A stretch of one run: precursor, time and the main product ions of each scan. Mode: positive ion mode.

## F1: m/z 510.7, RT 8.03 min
Peak m/z	I(rel)
510.8	26
510.7	31
510.7	51
494.7	36
494.7	27
493.7	85
493.7	73
479.7	27
479.6	40
476.7	49
475.7	43
475.7	100
475.6	60
461.6	84
461.6	75
457.7	22
457.6	49
447.6	43
443.6	57
433.6	53
429.6	41
415.6	62
415.6	39
401.6	44
401.5	38
397.6	44
383.5	40
173.5	47

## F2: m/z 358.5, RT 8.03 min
Peak m/z	I(rel)
358.7	100
358.6	43
358.6	45
341.5	53
326.4	20
323.5	62
309.4	97
309.4	50
295.4	39
291.4	60
281.4	50
281.4	43
277.3	23
276.3	37
263.4	72
263.4	34
249.4	43
245.4	39
231.3	48
231.3	21
203.3	41

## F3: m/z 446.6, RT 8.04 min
Peak m/z	I(rel)
446.7	22
446.7	21
446.7	17
429.6	32
411.6	100
397.5	92
379.5	78
369.5	32
365.5	40
361.6	42
361.5	30
351.5	68
347.5	43
337.5	42
333.5	33
319.4	51
291.4	42
273.4	34
181.3	34

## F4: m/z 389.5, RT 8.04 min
Peak m/z	I(rel)
355.5	62
341.5	85
341.4	50
331.5	55
327.5	58
323.4	66
313.4	80
309.4	55
295.4	100
281.4	73
263.4	63
253.4	65
235.3	69
221.3	47
219.3	29
207.3	45
193.3	43
155.2	45
149.2	84

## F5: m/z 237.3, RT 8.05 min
Peak m/z	I(rel)
237.3	25
205.3	19
195.3	13
193.3	25
177.3	76
177.2	3
163.2	100
161.2	16
159.2	15
149.2	16
135.2	14
135.2	3
133.2	26
131.2	12
123.2	27
121.2	27
115.2	9
111.2	10
105.2	12
55.1	6

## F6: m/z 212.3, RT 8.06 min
Peak m/z	I(rel)
212.4	11
212.3	7
184.3	100
180.3	11
156.2	14
152.3	74
146.8	3
128.2	38
124.2	18
116.2	3
101.2	8
96.1	28
86.2	24
86.1	29
84.1	27
71.1	11
69.1	17
68.1	8

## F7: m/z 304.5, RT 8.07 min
Peak m/z	I(rel)
304.5	7
272.3	3
269.4	12
255.4	7
238.4	6
237.3	100
230.3	3
223.3	15
209.3	7
205.3	16
195.3	24
193.3	4
181.3	13
177.3	34
163.2	23
149.2	9
121.2	11
115.2	2
111.2	4

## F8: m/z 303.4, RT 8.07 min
Peak m/z	I(rel)
303.5	11
303.5	18
303.4	12
286.4	11
272.3	25
269.4	11
243.4	9
243.3	14
237.3	100
230.3	22
223.3	16
205.3	16
195.3	25
193.3	9
181.3	14
177.3	35
163.2	22
149.2	11
121.2	14

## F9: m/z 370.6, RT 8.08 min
Peak m/z	I(rel)
370.6	89
370.5	42
353.5	82
338.5	42
335.5	66
321.5	100
321.4	36
307.5	44
303.4	49
293.4	66
279.4	37
275.4	67
261.4	62
233.3	45
197.3	56
165.3	75

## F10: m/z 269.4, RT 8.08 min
Peak m/z	I(rel)
269.4	26
237.3	100
219.3	24
209.3	29
209.3	18
205.3	22
195.3	46
193.3	18
191.3	34
177.3	81
177.2	9
163.2	61
159.2	21
153.2	29
149.2	24
135.2	23
121.2	54
115.2	8
97.1	7

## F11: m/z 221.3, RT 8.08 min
Peak m/z	I(rel)
221.4	20
221.3	100
221.3	16
203.3	33
193.3	17
189.2	13
179.3	43
175.3	23
161.3	62
161.2	34
147.2	20
147.2	5
133.2	32
133.2	15
120.2	15
119.2	34
105.2	23
91.1	15
55.1	9

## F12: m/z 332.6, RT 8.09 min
Peak m/z	I(rel)
332.6	100
332.6	81
332.5	11
303.5	11
283.4	19
273.4	11
273.4	16
265.4	13
255.4	13
237.3	12
227.3	13
213.3	11
205.3	13
177.3	11
155.2	8
149.2	17
106.2	17

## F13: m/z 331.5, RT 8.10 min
Peak m/z	I(rel)
331.6	100
331.5	37
283.4	44
271.4	32
255.4	34
253.4	35
237.3	27
223.3	35
221.3	25
221.3	29
211.3	25
193.3	37
169.3	27
155.2	36
151.2	26
149.2	48
109.2	26

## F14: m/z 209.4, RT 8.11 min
Peak m/z	I(rel)
209.4	5
191.3	8
151.3	4
149.3	14
149.2	6
135.2	5
133.2	4
127.2	6
121.2	9
109.2	100
107.2	9
93.2	6
81.2	5
71.1	5
69.1	9
67.1	15

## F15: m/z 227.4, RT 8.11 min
Peak m/z	I(rel)
209.4	16
195.3	14
191.3	19
173.3	12
149.3	30
149.2	12
133.2	25
127.2	17
121.2	24
120.1	3
109.2	100
107.2	20
95.2	10
93.2	21
81.2	11
71.1	13
67.1	9

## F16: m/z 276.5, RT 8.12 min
Peak m/z	I(rel)
276.5	51
276.5	62
241.4	47
235.4	27
227.3	36
217.3	39
209.3	59
199.3	57
195.3	41
191.3	33
163.3	100
145.2	35
139.2	50
125.2	28
121.2	31
111.2	38

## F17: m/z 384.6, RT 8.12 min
Peak m/z	I(rel)
367.5	83
367.5	83
349.5	90
349.5	52
335.5	83
335.4	100
321.5	51
317.5	58
307.5	47
307.4	69
289.4	65
289.4	68
275.4	52
275.4	62
261.4	52
247.3	53

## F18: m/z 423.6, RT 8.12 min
Peak m/z	I(rel)
423.7	100
423.6	61
407.6	88
391.5	36
389.5	74
375.5	45
373.5	37
361.5	29
357.5	31
347.5	31
345.5	39
331.4	29
329.5	48
301.4	30
285.4	33
269.4	28
241.4	28

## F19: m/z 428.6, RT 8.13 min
Peak m/z	I(rel)
428.7	14
428.6	33
411.6	89
393.6	41
393.5	81
379.6	32
379.5	100
365.5	49
361.5	36
361.5	65
351.5	54
333.5	64
319.4	50
315.4	32
301.4	41
287.4	35
273.4	37

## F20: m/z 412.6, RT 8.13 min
Peak m/z	I(rel)
412.7	17
412.6	43
395.6	100
395.5	41
377.5	93
363.5	98
363.5	34
349.5	46
345.5	67
335.5	56
335.4	37
317.5	74
303.4	46
299.4	37
285.4	38
275.4	38
257.4	39

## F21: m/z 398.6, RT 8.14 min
Peak m/z	I(rel)
398.6	37
381.5	100
363.5	48
363.5	77
349.5	97
335.5	41
331.5	34
331.4	51
321.5	63
307.4	41
303.4	65
289.4	50
275.4	44
271.4	36
261.4	47
243.3	47

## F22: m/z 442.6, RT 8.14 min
Peak m/z	I(rel)
425.6	87
424.7	18
407.6	98
393.5	100
393.5	39
389.5	29
379.6	37
375.5	68
365.5	47
365.5	33
361.5	36
347.5	66
333.5	47
329.5	46
315.4	45
287.4	30
273.4	30

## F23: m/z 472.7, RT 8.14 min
Peak m/z	I(rel)
472.8	14
455.6	41
437.6	76
423.6	66
423.5	33
419.6	27
405.6	100
391.5	31
387.5	27
377.5	48
373.5	29
363.5	29
359.5	37
345.5	42
331.4	24
327.4	26
317.5	26

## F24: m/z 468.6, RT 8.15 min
Peak m/z	I(rel)
453.7	37
453.6	81
435.6	65
435.6	89
421.6	46
421.6	100
417.6	32
407.6	34
403.6	50
403.5	79
393.5	39
389.5	37
389.5	35
375.5	71
361.5	44
343.5	49
315.4	38

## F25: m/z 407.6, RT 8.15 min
Peak m/z	I(rel)
407.7	67
407.7	5
407.6	23
407.5	15
391.6	20
389.5	11
376.5	9
376.5	11
375.5	14
373.5	13
357.5	12
347.5	11
329.5	16
315.4	10
269.4	11
143.3	100
114.2	19
84.2	29

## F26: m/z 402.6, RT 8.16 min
Peak m/z	I(rel)
369.5	66
355.5	100
341.5	36
337.5	81
327.5	65
323.4	51
309.4	68
295.4	56
281.4	36
277.4	73
267.4	34
263.4	36
259.4	34
249.4	42
235.3	36
231.3	41

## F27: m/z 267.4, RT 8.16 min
Peak m/z	I(rel)
267.4	23
249.5	19
249.4	49
231.4	16
221.4	18
207.3	26
207.3	22
191.3	15
189.3	35
173.3	15
165.3	16
147.2	25
119.2	17
111.2	24
109.2	100
105.2	16

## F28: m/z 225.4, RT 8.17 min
Peak m/z	I(rel)
225.4	100
197.3	72
193.2	10
165.3	39
162.1	10
161.3	38
125.2	34
121.2	39
119.2	41
118.1	21
114.1	11
109.2	56
109.2	31
107.2	41
105.2	32
95.2	39
93.2	39
85.1	11
81.2	35
67.1	29
57.1	53
55.1	9

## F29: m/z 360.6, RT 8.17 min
Peak m/z	I(rel)
360.6	100
343.5	25
325.4	24
311.4	55
293.4	31
283.4	37
265.4	31
251.3	34
233.3	23
225.4	30
205.3	25
187.3	64
173.3	48
160.3	32
155.3	30
142.3	25

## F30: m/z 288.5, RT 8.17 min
Peak m/z	I(rel)
288.5	19
288.5	20
253.4	16
239.4	100
235.4	25
221.3	96
203.3	74
193.3	60
175.3	64
174.2	37
161.3	26
157.3	15
133.2	26
123.2	27
114.2	37
111.2	24

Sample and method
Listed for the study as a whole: Synechococcus, environmental samples
Acquired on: Orbitrap ID-X
Study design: Interlaboratory comparison of LC-MS analysis of marine dissolved organic matter and algal extracts. Samples include algal extracts (A), a mixture (M), and dilutions/mixtures thereof, with blanks and QC mixes measured in triplicate in positive mode.
Sample: extract: PPL solid-phase extraction; method: Orbitrap ID-X, positive mode, MS2
Title: DOM Interlab-LCMS 2021 - lab13
MassIVE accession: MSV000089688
